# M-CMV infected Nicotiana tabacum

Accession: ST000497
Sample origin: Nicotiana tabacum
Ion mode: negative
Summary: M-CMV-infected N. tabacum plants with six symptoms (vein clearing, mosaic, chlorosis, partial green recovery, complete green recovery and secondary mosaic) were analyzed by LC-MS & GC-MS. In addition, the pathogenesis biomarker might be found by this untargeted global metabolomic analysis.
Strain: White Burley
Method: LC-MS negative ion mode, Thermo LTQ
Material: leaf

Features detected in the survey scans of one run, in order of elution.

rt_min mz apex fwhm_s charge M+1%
0.56 190.9 1.3e6 2 1 6
0.56 95.1 1.3e5 5 - -
0.56 382.7 3.7e4 2 1 10
0.57 173.0 3.2e4 2 1 8
0.59 288.9 6.4e4 3 1 9
0.59 266.2 2.6e4 3 - -
0.60 132.9 4.6e6 3 1 4
0.60 194.8 4.8e5 3 1 4
0.60 230.9 1.6e5 2 1 7
0.60 266.8 1.5e5 3 1 9
0.60 115.1 1.2e5 2 1 8
0.60 292.7 4.9e4 2 - -
0.60 275.0 3.7e4 3 - -
0.60 259.1 3.2e4 3 - -
0.60 357.1 2.0e4 2 1 10
0.60 390.5 1.9e4 2 - -
0.60 386.8 1.4e4 3 - -
0.60 454.6 1.3e4 2 - -
0.60 274.0 1.0e4 3 - -
0.60 117.1 1.2e5 2 1 6
0.60 145.0 9.0e4 2 - -
0.60 103.1 7.2e4 3 - -
0.60 364.6 2.2e4 2 - -
0.60 328.7 1.5e4 2 - -
0.61 203.0 9.9e3 3 - -
0.61 207.0 9.5e3 3 - -
0.62 146.0 3.5e5 2 1 12
0.62 244.0 2.3e4 2 - -
0.62 307.0 1.3e4 3 - -
0.62 342.9 1.2e4 1 - -
0.62 333.1 1.1e4 2 - -
0.62 135.0 6.2e5 2 1 7
0.62 97.0 5.6e5 3 1 2
0.62 209.0 1.7e5 2 - -
0.62 196.9 6.1e4 2 - -
0.62 105.1 5.2e4 2 - -
0.62 270.8 3.9e4 2 1 17
0.62 252.9 3.3e4 2 - -
0.62 81.0 3.2e4 2 - -
0.62 173.0 2.8e4 2 - -
0.62 171.1 2.5e4 2 - -
0.62 175.0 2.0e4 2 - -
0.62 268.9 2.0e4 2 - -
0.62 228.9 1.7e4 2 - -
0.62 327.0 1.5e4 1 - -
0.62 226.9 1.4e4 2 - -
0.62 182.0 1.3e4 1 - -
0.62 309.0 1.2e4 2 - -
0.62 233.0 1.1e4 3 - -
0.62 211.0 1.0e4 2 - -
0.62 83.0 1.0e4 1 - -
0.62 201.0 9.7e3 2 - -
0.62 167.0 8.9e3 2 - -
0.62 249.0 7.7e3 2 - -
0.63 198.0 1.9e4 2 1 20
0.63 254.0 1.0e4 2 - -
0.63 220.0 8.6e3 2 - -
0.63 247.1 8.3e3 5 - -
0.63 334.9 8.1e3 2 - -
0.63 283.0 8.0e3 2 - -
0.63 291.0 7.6e3 5 - -
0.64 236.0 2.4e4 2 - -
0.64 138.0 1.8e4 2 - -
0.64 237.0 1.6e4 2 - -
0.64 235.0 1.5e4 2 - -
0.64 336.6 1.5e4 3 - -
0.64 292.0 9.0e3 4 - -
0.64 310.0 8.6e3 2 - -
0.64 335.8 8.1e3 4 - -
0.64 298.8 8.1e3 3 - -
0.64 237.9 7.6e3 2 - -
0.64 125.0 1.5e5 3 1 5
0.64 501.8 1.0e4 3 - -
0.64 336.9 8.2e3 2 - -
0.65 162.9 3.8e5 2 1 6
0.65 161.9 1.8e5 3 - -
0.65 263.9 7.6e4 2 1 14
0.65 262.8 6.9e4 2 - -
0.65 261.9 5.1e4 2 - -
0.65 364.8 3.9e4 2 - -
0.65 363.7 3.7e4 2 - -
0.65 465.7 3.4e4 2 1 24
0.65 464.6 3.3e4 2 - -
0.65 362.7 3.3e4 2 - -
0.65 131.0 2.4e4 3 - -
0.65 361.8 2.2e4 2 - -
0.65 463.6 2.0e4 2 - -
0.65 210.0 2.0e4 3 - -
0.65 566.7 1.9e4 2 1 34
0.65 502.8 1.6e4 2 - -
0.65 467.8 1.3e4 2 1 20
0.65 501.7 1.3e4 3 - -
0.65 603.7 1.3e4 2 1 33
0.65 667.7 1.3e4 2 1 51
0.65 400.7 1.1e4 2 - -
0.65 768.6 1.0e4 2 1 57
0.65 500.6 9.1e3 3 - -
0.65 400.0 8.0e3 4 - -
0.65 666.7 8.0e3 3 - -
0.65 805.5 7.9e3 3 1 32
